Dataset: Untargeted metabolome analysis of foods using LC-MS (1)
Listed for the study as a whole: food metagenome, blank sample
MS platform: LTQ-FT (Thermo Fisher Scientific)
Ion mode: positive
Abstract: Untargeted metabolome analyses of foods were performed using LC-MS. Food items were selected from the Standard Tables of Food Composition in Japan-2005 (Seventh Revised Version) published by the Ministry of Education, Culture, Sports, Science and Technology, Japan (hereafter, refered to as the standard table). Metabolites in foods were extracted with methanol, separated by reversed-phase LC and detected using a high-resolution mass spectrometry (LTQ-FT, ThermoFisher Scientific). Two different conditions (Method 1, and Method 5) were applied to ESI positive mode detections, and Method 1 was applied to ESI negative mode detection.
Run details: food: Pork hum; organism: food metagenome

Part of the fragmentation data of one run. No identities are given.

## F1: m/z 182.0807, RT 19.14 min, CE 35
S 50-100%: 164.9078
M 15-50%: 146.8413 166.0120
W 0-15%: 128.9885 136.1173 137.0803 141.8905

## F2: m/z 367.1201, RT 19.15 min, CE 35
S 50-100%: 205.0110
W 0-15%: 185.1826 229.0703 303.3608 314.2455 321.1571 357.9375

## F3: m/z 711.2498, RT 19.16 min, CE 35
S 50-100%: 367.1577
W 0-15%: 330.0415 341.1566 348.2184 365.3271 367.7640 387.3849 453.3467 519.2161 547.3777 549.2613 560.0194 592.6679 613.3876 680.0775 692.6019 699.5339

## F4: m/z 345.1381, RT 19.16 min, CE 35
S 50-100%: 183.0171
M 15-50%: 232.1481 245.7795
W 0-15%: 99.0047 146.9943 162.9254 164.8423 173.2194 175.2044 199.1634 211.1339 214.0128 223.1468 227.2122 287.1295 298.7319 301.1068 328.2930 332.2979

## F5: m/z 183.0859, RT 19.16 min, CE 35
S 50-100%: 146.9310 164.9153
M 15-50%: 166.0088
W 0-15%: 128.9068 137.0942

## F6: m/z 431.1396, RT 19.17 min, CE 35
S 50-100%: 374.9432
M 15-50%: 136.9885 138.0128 364.9896
W 0-15%: 129.0453 203.1496 210.2426 226.1331 226.9901 244.1413 304.3240 329.3452 339.2446 346.8683 357.2706 370.3474 375.6883 386.1276 407.4013 413.2068 414.3224 422.7895

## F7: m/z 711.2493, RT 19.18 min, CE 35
S 50-100%: 367.1773
W 0-15%: 313.2848 340.3618 432.4053 453.2523 475.3466 482.3164 517.2695 530.6210 559.2802 560.2560 579.7648 596.5917 617.4742 618.6759 620.4120 693.1674

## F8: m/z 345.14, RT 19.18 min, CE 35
S 50-100%: 183.0239
M 15-50%: 232.1324 312.3832 327.2148 335.7373
W 0-15%: 111.9441 130.1543 164.9166 176.8784 197.1618 226.8446 230.9798 249.2550 310.9064 325.1336 336.7362 338.7069

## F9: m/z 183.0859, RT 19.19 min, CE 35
S 50-100%: 164.9132
M 15-50%: 146.8605 166.0045
W 0-15%: 110.8868 128.9523 137.1047 141.8676

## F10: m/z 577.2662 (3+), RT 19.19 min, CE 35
S 50-100%: 534.6106
M 15-50%: 485.8519 523.0027 528.8199 565.9189 610.0460 719.8325 783.9005 792.7184
W 0-15%: 393.3433 402.4450 452.6168 494.4307 512.4561 513.8118 519.5218 559.2124 684.1147 728.0952 729.0963 793.4756 829.4316

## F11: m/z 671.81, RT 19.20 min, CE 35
S 50-100%: 565.0068 577.3804 605.9229 653.1036 654.0581 663.2685
M 15-50%: 303.1105 327.1896 367.2993 404.2963 414.3454 520.0580 529.5907 556.3160 563.4612 569.0574 573.0681 576.5204 606.5766 614.6402 631.7485 654.8274

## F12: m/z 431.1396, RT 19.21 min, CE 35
S 50-100%: 136.9259 375.0917
M 15-50%: 138.0019 425.8441
W 0-15%: 226.0468 227.0507 244.1432 285.0377 299.3346 331.2928 334.2886 339.2608 357.2180 365.0449 365.9184 386.2272 388.3373 410.2158 414.3554 420.3958 422.4437 423.3528

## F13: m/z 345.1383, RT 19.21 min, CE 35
S 50-100%: 182.8743
W 0-15%: 129.1603 146.9037 163.0998 219.2162 232.1448 243.2872 254.7570 278.1967 295.3068 299.3276 321.7001 325.0927 327.2672 328.1848 336.1373 338.2154

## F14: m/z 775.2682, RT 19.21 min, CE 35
S 50-100%: 547.7262 623.4208 662.3018 689.0615 712.4778 756.5059
M 15-50%: 458.3669 566.0249 592.8671 700.6357 707.0465 713.4387

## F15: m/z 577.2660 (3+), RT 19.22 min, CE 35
S 50-100%: 534.5605
M 15-50%: 522.8989 528.9661 565.7944 792.4983
W 0-15%: 233.1249 337.9106 393.4559 402.2169 451.9326 486.2022 512.1157 513.5746 520.6050 610.1720 684.2755 693.1730 719.4478 728.1802 729.0827 783.5468 793.4725

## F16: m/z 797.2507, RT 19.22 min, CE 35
S 50-100%: 367.2362
M 15-50%: 453.1757
W 0-15%: 651.1521 699.1252 706.1119 730.8794 779.4748

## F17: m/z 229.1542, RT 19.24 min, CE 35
S 50-100%: 141.9604
M 15-50%: 169.9604
W 0-15%: 70.0204 123.9926 126.1324 211.1034

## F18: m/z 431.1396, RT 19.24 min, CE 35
S 50-100%: 137.0302
M 15-50%: 138.0461 364.8744 374.9907 414.3848
W 0-15%: 226.2515 230.2081 244.0874 313.9649 317.1912 331.0795 339.2019 342.9469 357.3717 370.6555 382.2764 391.2159 392.4423 396.2029 397.4051 415.3686 425.9882

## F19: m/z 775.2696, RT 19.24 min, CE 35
S 50-100%: 521.3613 628.6812 646.9163 712.7013 757.6254 771.9085
M 15-50%: 220.2240 436.5367
W 0-15%: 594.4421

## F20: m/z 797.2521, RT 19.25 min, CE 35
S 50-100%: 367.2265
M 15-50%: 453.1486
W 0-15%: 611.0190 615.9831 675.4428 788.6489

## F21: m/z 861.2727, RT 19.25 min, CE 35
S 50-100%: 430.7726
M 15-50%: 334.9760 493.1030 696.5749 725.3199 752.6525 773.0660 819.4039
W 0-15%: 431.4487 567.2299 581.4639 745.4457 777.2740 835.0751 843.5793

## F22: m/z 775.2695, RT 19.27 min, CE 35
S 50-100%: 380.5489
M 15-50%: 308.4642 376.0424 643.4501
W 0-15%: 644.3941

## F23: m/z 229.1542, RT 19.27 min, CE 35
S 50-100%: 141.9671
M 15-50%: 170.0136
W 0-15%: 69.9556 114.0322 123.9372 125.9887 210.9926

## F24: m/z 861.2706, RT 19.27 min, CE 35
S 50-100%: 431.0345
M 15-50%: 724.8972 763.2250
W 0-15%: 426.9856 466.7321 472.0013 563.4735 600.3973 647.7493 703.9964 714.0113 725.5960 739.7086 788.7697 825.3627

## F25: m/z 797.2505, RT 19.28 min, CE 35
S 50-100%: 367.2272
M 15-50%: 453.2756
W 0-15%: 317.2037 454.1716 764.4058 777.2206

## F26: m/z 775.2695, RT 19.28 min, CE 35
S 50-100%: 712.2978 739.0861
M 15-50%: 445.4829 611.0478 678.3874 713.4191 758.2964
W 0-15%: 346.1177 442.4118 518.7104 600.8593

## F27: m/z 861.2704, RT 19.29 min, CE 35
S 50-100%: 430.9117
M 15-50%: 617.5210 725.4679 732.5019 788.9487
W 0-15%: 697.3986 814.2679

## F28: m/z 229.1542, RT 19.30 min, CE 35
S 50-100%: 142.0064
W 0-15%: 69.9127 114.0155 123.9724 169.9754 182.8693 210.8971

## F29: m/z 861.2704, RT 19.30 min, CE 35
S 50-100%: 617.5148 699.8110 817.4519 852.4077
M 15-50%: 431.5245 432.2920 503.4810 725.2818 730.9847 736.5643
W 0-15%: 726.1321

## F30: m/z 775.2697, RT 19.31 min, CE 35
S 50-100%: 712.4550
M 15-50%: 758.4062
W 0-15%: 343.3840 427.3978 428.2738 445.0474 499.9984 532.0579 611.2321 629.3806 638.4990 675.3176 685.9376 694.5228 716.4153 728.2048 740.0275 746.4153 766.6064

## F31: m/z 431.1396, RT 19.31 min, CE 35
S 50-100%: 136.9398 397.1916
M 15-50%: 138.0791 139.0686 220.0547 414.8046 420.3368 421.9654 422.6932
W 0-15%: 224.8155 270.9243 291.8189 299.9235 334.3882 343.0677 357.3204 382.2335 405.4087 415.4698 416.4134 417.6898 427.3081

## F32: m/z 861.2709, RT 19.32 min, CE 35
S 50-100%: 617.7297 679.9919 726.1575
M 15-50%: 431.0953

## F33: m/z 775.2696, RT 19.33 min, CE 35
S 50-100%: 712.3688
W 0-15%: 381.1498 478.5751 482.1138 583.3675 585.5729 611.1400 621.6961 630.4173 669.5270 713.2996 740.3432 758.5535

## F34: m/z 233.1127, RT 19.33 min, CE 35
S 50-100%: 214.9757
M 15-50%: 187.0513 196.9026
W 0-15%: 117.9010 168.9291 172.8875 198.1013 216.0018

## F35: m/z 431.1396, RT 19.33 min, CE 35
S 50-100%: 137.0328
M 15-50%: 137.8808 138.9619 226.2083 420.0411
W 0-15%: 209.0359 220.9908 230.0654 284.2664 285.7476 318.2065 329.2727 365.8483 373.9514 379.9803 387.0616 397.2938 402.8147 411.7603 414.4209 423.6670 425.1963

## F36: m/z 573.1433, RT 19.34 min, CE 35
S 50-100%: 462.1928
M 15-50%: 438.1221 444.1491 555.0664
W 0-15%: 211.7828 214.8616 226.1049 244.1914 305.8949 309.2832 327.1122 330.1464 348.1840 379.7338 400.6677 411.2512 420.1812 453.3500 506.4859 508.9176 545.2949 555.7023

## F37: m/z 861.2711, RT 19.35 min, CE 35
S 50-100%: 269.1571 432.0175 463.1023 581.9504 617.2300 710.9145
M 15-50%: 431.0891 617.8930 726.2645 844.6115
W 0-15%: 468.4377

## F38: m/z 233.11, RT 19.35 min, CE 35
S 50-100%: 214.9915
M 15-50%: 187.1120 196.8368
W 0-15%: 117.9191 168.9652 172.9778 197.9802 216.0383

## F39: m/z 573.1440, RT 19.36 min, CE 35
S 50-100%: 462.0845
M 15-50%: 244.0228 438.1409 444.1613
W 0-15%: 226.1549 306.1944 309.1686 326.8063 330.0638 348.1442 397.2646 419.9288 426.1588 439.3967 453.1883 475.2845 507.7856 555.0052

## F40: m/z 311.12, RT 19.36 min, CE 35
S 50-100%: 135.9864 276.0422 294.1499
M 15-50%: 147.9918 293.1079
W 0-15%: 90.9699 118.8398 129.9911 146.9751 165.0923 179.9458 181.9741 230.2296 230.8741 244.1812 247.9304 265.1927 266.0089 275.0761 295.2313 302.2640

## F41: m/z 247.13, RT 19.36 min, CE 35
S 50-100%: 229.0629
W 0-15%: 86.1104 229.9311

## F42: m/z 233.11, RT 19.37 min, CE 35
S 50-100%: 214.9982
M 15-50%: 187.0367 196.8569
W 0-15%: 118.0130 168.9581 172.9625 191.8499 198.0646 216.0731

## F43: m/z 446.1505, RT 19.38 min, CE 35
S 50-100%: 152.0311
W 0-15%: 135.0759 152.8578 253.1079 328.0590 330.0869 339.3376 357.2442 364.8660 397.2558 400.2202 401.6552 405.1447 422.8382 428.4861 437.4767

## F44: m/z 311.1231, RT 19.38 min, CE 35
S 50-100%: 135.9715 276.1056 293.1218 294.1600
M 15-50%: 148.0009
W 0-15%: 118.9159 129.9852 147.0707 165.1043 182.0706 220.0340 248.1053 265.2320 272.7029

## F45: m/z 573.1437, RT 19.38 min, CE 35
S 50-100%: 462.1278
M 15-50%: 243.9762 438.0607 444.2441 555.2015
W 0-15%: 226.0196 232.1236 284.9590 308.9497 327.1322 330.2163 348.2537 411.3077 420.0215 426.3155 452.8630 514.2739 541.1285 546.7534 554.3701 556.1959 560.8041

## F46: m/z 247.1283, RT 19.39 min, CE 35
S 50-100%: 229.0798
W 0-15%: 177.6738

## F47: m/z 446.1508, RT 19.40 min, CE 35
S 50-100%: 152.0033
W 0-15%: 135.0366 182.1215 244.0146 297.1485 304.9996 330.1626 357.4132 379.9105 399.9424 404.8334 407.4498 408.9995 411.7889 413.1417 417.0677 423.6630 427.1534 428.3398 429.2374 436.7997 437.9558

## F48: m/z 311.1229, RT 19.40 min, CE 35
S 50-100%: 136.0153 276.1569 293.1548 294.1723
M 15-50%: 147.9138
W 0-15%: 119.0515 130.0360 139.9616 164.8143 182.0955 213.1311 247.9615 264.9757 266.0189 269.8468 303.0329

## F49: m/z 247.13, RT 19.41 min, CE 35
S 50-100%: 229.0624

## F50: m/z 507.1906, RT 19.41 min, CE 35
S 50-100%: 183.0410 344.7743 390.9474
M 15-50%: 324.9842 356.8822 440.4731 451.2079 457.8533 470.3614 471.1436 488.5293 493.9992 498.4120
W 0-15%: 243.0293 330.1681 345.6834 353.3573 389.2567 394.2511 416.2202 431.3221 466.1313

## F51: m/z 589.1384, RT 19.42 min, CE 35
S 50-100%: 438.0067
W 0-15%: 208.0542 244.0440 245.2851 309.1221 324.2630 327.1751 356.1424 420.0731 453.1307 459.7873 476.8813 477.9155 503.2169 530.4058 544.5963 554.5596 570.5997 571.4384 572.5073

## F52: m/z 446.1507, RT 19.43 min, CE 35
S 50-100%: 152.0370
W 0-15%: 135.0102 284.3554 299.2648 300.1118 329.2259 339.1391 354.2857 357.3546 371.3878 399.1451 400.2516 404.9429 407.9193 411.0961 425.8438 428.4057 429.3569 434.2080 436.3096 437.5209

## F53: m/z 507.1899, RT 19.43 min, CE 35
S 50-100%: 151.8226 268.7772 409.3509
M 15-50%: 324.8448 344.9460

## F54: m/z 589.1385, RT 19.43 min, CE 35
S 50-100%: 438.1029
W 0-15%: 208.0684 244.0226 309.2345 346.1045 407.0427 420.0514 434.2782 443.1367 453.1271 457.1276 478.1145 484.5382 530.2636 539.4734 571.3450 572.3301

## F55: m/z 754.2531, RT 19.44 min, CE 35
S 50-100%: 589.2122 736.1699
M 15-50%: 423.4197 571.2343 625.2521 718.0800
W 0-15%: 241.1605 248.1451 276.9974 295.2033 313.8094 331.2793 356.1498 443.2015 529.7017 538.3248 577.8115 607.2172 624.6519 663.9965 719.5272 737.1842

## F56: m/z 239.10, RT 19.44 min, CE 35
S 50-100%: 136.0367 221.9615
W 0-15%: 176.1734 180.0343 229.8860

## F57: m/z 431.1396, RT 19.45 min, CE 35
S 50-100%: 136.9634
W 0-15%: 243.9713 265.1862 278.8098 302.8873 316.3485 324.0922 341.0788 373.8183 383.2929 393.8445 395.4426 413.2844 414.2148 421.7637

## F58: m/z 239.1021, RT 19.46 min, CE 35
S 50-100%: 135.9524 221.9700
W 0-15%: 176.0210 180.0953 193.8976 231.2400

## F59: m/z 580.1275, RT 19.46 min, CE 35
S 50-100%: 418.1430
M 15-50%: 398.0443
W 0-15%: 234.0623 235.8515 237.2278 254.0012 276.1772 321.9938 442.1957 450.0145 466.7098 481.5685 483.2147 521.3723 543.4517 572.0894 574.9845

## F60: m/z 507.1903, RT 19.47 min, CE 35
S 50-100%: 183.0296 269.0026 345.1307
M 15-50%: 324.8661 353.3015 367.1884 373.2958 410.8664 434.1463 445.2589 467.1926 470.4862 488.4995 489.2404 490.2490 497.9208
W 0-15%: 392.1634 435.3680 458.0920 458.7260 468.6955 491.5032
